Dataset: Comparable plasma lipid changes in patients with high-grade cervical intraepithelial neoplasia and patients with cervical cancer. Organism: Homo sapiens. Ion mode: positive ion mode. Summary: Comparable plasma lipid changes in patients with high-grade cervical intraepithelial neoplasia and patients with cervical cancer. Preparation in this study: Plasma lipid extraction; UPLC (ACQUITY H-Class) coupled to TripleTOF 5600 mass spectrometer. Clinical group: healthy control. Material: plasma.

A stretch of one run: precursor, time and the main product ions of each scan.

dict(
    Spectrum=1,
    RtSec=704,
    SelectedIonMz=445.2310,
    peak_mz=np.array([445.230,445.236,59.061,429.095,341.020,59.072,341.142,428.384,429.081]),
    intensity=np.array([999,531,185,155,94,61,61,61,61])
)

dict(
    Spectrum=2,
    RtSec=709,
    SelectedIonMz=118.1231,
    peak_mz=np.array([118.122,118.119,86.096,86.100,101.120,59.074,58.065,72.086,86.110]),
    intensity=np.array([999,663,228,228,114,86,55,55,55])
)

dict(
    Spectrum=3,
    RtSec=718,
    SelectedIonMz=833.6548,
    peak_mz=np.array([775.596,833.647,833.655,775.588,775.580,775.608,775.635]),
    intensity=np.array([999,794,761,624,544,540,205])
)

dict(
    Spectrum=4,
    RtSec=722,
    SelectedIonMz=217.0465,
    peak_mz=np.array([158.013,217.045,98.980,157.025]),
    intensity=np.array([999,544,366,178])
)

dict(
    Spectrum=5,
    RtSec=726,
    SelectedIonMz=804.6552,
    peak_mz=np.array([746.597,746.609,746.617,804.646,804.662,746.590,746.582,746.636,746.570]),
    intensity=np.array([999,736,665,665,604,466,299,231,167])
)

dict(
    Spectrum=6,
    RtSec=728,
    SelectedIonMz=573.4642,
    peak_mz=np.array([573.456,573.466,573.473,59.066,59.062,59.071,59.075,556.437]),
    intensity=np.array([999,941,939,196,141,86,55,55])
)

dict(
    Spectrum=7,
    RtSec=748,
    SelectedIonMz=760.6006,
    peak_mz=np.array([760.600,760.607,752.578,752.536,184.074]),
    intensity=np.array([999,493,285,215,139])
)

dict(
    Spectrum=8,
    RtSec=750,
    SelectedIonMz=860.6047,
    peak_mz=np.array([860.602,860.614,752.546,752.507]),
    intensity=np.array([999,945,219,107])
)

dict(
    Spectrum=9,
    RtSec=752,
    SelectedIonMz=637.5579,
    peak_mz=np.array([637.558,602.517,602.524,340.289,602.496,338.275,339.292]),
    intensity=np.array([999,201,201,162,162,122,122])
)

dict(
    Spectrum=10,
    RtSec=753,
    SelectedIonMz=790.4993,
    peak_mz=np.array([790.570,790.502,790.510,790.546,790.558,790.486,790.530,790.625,790.606,790.594,790.614,790.522,790.582,790.474,790.649,790.320,790.852,790.780]),
    intensity=np.array([999,576,576,496,460,451,451,448,416,372,368,328,328,248,204,80,80,40])
)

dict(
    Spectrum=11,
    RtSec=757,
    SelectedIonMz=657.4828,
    peak_mz=np.array([657.492,657.481,136.979,570.570,595.969,597.173,599.115,605.794]),
    intensity=np.array([999,817,57,57,57,57,57,57])
)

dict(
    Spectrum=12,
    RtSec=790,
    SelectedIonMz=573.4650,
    peak_mz=np.array([573.465,573.458,59.062,59.066,161.121,224.158,509.270,530.255,541.667]),
    intensity=np.array([999,953,309,157,51,51,51,51,51])
)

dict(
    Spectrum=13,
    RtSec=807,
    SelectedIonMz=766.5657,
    peak_mz=np.array([766.566,766.558,625.560,361.266]),
    intensity=np.array([999,917,138,69])
)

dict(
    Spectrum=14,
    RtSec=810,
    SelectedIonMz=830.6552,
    peak_mz=np.array([830.665,446.324]),
    intensity=np.array([999,122])
)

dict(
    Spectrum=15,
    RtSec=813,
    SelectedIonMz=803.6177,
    peak_mz=np.array([803.629,803.617,803.609,801.160]),
    intensity=np.array([999,909,687,89])
)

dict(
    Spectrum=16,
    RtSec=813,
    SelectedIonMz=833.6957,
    peak_mz=np.array([833.696,833.684,184.068,774.589,825.659]),
    intensity=np.array([999,928,118,118,118])
)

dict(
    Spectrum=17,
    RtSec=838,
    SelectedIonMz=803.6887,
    peak_mz=np.array([803.679,803.687,803.695,641.611]),
    intensity=np.array([999,702,606,174])
)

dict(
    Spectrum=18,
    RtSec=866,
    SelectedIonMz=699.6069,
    peak_mz=np.array([699.616,699.608,699.601,59.061,59.070,639.491]),
    intensity=np.array([999,886,736,116,57,57])
)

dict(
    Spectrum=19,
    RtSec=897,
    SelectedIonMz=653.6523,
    peak_mz=np.array([653.658,653.651,635.647,635.654,635.636,635.618,635.675]),
    intensity=np.array([999,726,449,449,361,224,180])
)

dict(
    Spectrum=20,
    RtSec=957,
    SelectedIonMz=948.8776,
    peak_mz=np.array([948.869,948.882,948.891,948.860,948.847,948.899,948.699,948.908,948.830,948.725,948.738,948.838,948.712,948.682,948.747,948.756,948.930,948.804,948.656]),
    intensity=np.array([999,693,500,495,443,380,287,252,245,238,238,226,191,119,119,119,98,75,72])
)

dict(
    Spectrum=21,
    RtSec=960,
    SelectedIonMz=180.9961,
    peak_mz=np.array([180.994,139.996,122.979,122.970,140.001,163.995]),
    intensity=np.array([999,410,277,232,232,178])
)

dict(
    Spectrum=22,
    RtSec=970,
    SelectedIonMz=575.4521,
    peak_mz=np.array([575.460,575.453,59.064]),
    intensity=np.array([999,731,206])
)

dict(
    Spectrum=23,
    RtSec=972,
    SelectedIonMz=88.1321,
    peak_mz=np.array([88.113,88.114,88.112,88.116,88.117,88.110]),
    intensity=np.array([999,977,471,400,142,137])
)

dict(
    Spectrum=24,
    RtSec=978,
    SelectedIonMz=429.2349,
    peak_mz=np.array([429.232,59.063,371.161]),
    intensity=np.array([999,262,128])
)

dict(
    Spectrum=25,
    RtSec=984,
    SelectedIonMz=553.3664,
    peak_mz=np.array([553.368,553.374,536.442]),
    intensity=np.array([999,616,75])
)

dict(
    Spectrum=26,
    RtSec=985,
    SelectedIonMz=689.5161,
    peak_mz=np.array([689.519,411.255,645.875,687.365]),
    intensity=np.array([999,109,109,109])
)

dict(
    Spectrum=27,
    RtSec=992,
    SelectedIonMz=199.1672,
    peak_mz=np.array([158.014,158.009,199.166,199.170,111.115,111.118,69.068,157.972,98.979]),
    intensity=np.array([999,787,787,787,717,507,366,281,211])
)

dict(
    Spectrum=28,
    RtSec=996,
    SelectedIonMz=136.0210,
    peak_mz=np.array([136.021,69.034,74.065,78.046,90.060,91.055,93.054,94.902,97.991,108.092,109.010]),
    intensity=np.array([999,51,51,51,51,51,51,51,51,51,51])
)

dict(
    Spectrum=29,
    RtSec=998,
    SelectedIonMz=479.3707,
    peak_mz=np.array([479.375,88.116,88.113,88.111,89.115,421.246,421.223]),
    intensity=np.array([999,890,771,662,554,337,217])
)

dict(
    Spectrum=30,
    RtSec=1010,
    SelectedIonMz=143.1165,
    peak_mz=np.array([143.118,101.107,84.082,101.112,102.092,101.105,83.086,97.099]),
    intensity=np.array([999,311,209,209,209,158,102,102])
)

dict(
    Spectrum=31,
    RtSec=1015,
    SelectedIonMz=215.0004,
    peak_mz=np.array([215.004,214.997,59.068,156.954,59.061,127.111,156.945,157.028,173.096,173.125,109.103,115.048,156.933]),
    intensity=np.array([999,348,250,201,152,98,98,98,98,98,49,49,49])
)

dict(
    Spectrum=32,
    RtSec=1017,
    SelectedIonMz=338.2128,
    peak_mz=np.array([338.218,59.062,60.072,60.063]),
    intensity=np.array([999,281,78,50])
)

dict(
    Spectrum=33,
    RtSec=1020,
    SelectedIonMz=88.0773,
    peak_mz=np.array([88.114,88.113,88.116,88.112,88.110,88.117,88.075]),
    intensity=np.array([999,948,463,429,155,143,6])
)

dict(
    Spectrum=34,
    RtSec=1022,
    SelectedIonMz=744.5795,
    peak_mz=np.array([744.584,744.576,744.595,744.603,744.557,744.545,744.430,744.437,744.453,744.526,744.356,744.707,744.861,744.962,745.077]),
    intensity=np.array([999,646,598,548,401,353,196,196,196,196,98,98,98,98,98])
)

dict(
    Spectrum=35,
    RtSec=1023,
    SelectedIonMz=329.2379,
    peak_mz=np.array([329.238,252.994,174.993,176.989,252.989,252.998,253.005,98.985,176.978,250.998]),
    intensity=np.array([999,471,413,293,293,293,293,178,178,178])
)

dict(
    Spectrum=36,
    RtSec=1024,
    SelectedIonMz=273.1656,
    peak_mz=np.array([273.168,215.006,214.995,215.002,59.058]),
    intensity=np.array([999,328,282,236,46])
)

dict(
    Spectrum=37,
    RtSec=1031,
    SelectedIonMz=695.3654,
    peak_mz=np.array([695.367,59.062,59.066]),
    intensity=np.array([999,84,84])
)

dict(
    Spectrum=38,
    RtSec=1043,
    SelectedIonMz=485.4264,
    peak_mz=np.array([485.427,59.065,59.061,301.146,425.214]),
    intensity=np.array([999,263,211,103,103])
)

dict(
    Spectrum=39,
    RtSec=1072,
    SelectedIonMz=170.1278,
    peak_mz=np.array([170.129,111.093,111.096,127.956,92.050,92.054,93.056,93.063,127.971]),
    intensity=np.array([999,385,237,119,90,90,90,90,58])
)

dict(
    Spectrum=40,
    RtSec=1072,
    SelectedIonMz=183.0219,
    peak_mz=np.array([183.023,141.996,141.993,141.999,124.969,124.965,124.974,165.993,165.962]),
    intensity=np.array([999,961,748,695,476,418,389,389,149])
)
